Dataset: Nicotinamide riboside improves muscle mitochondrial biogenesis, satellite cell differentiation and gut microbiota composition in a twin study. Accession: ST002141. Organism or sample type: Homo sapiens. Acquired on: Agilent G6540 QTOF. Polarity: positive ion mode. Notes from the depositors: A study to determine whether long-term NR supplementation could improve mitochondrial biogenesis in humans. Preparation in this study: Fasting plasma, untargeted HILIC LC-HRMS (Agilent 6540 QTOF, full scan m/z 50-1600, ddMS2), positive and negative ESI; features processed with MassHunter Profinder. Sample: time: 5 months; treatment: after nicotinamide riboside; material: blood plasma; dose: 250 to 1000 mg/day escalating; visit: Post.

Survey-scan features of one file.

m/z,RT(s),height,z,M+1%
442.334,663,3.9e2,-,-
364.309,664,6.4e2,-,-
243.135,664,4.1e2,-,-
572.462,664,3.9e2,-,-
422.346,664,5.2e2,-,-
237.170,664,4.8e2,-,-
391.340,665,8.6e2,-,-
251.184,665,6.5e2,-,-
620.375,665,6.3e2,1,48
386.252,665,6.3e2,-,-
300.200,665,5.0e2,-,-
344.228,665,5.0e2,-,-
270.278,665,4.7e2,-,-
279.159,665,6.9e2,-,-
283.283,665,4.1e2,-,-
124.039,666,7.6e2,-,-
272.258,667,5.6e2,-,-
924.014,667,4.9e2,-,-
224.128,667,6.7e2,-,-
297.244,667,5.7e2,-,-
306.282,667,5.3e2,-,-
290.286,667,4.0e2,-,-
333.300,668,1.2e3,-,-
372.275,668,8.2e2,-,-
215.181,668,4.3e2,-,-
283.175,668,7.3e2,-,-
352.320,668,6.8e2,-,-
311.184,668,5.9e2,-,-
211.169,668,5.7e2,-,-
200.201,668,5.4e2,-,-
200.164,668,5.4e2,-,-
149.023,669,5.3e2,-,-
230.175,669,5.3e2,-,-
396.360,669,4.5e2,-,-
440.379,669,4.3e2,-,-
476.306,669,4.2e2,-,-
456.353,669,4.0e2,-,-
356.316,669,3.9e2,-,-
381.341,670,8.4e2,-,-
208.169,670,5.5e2,-,-
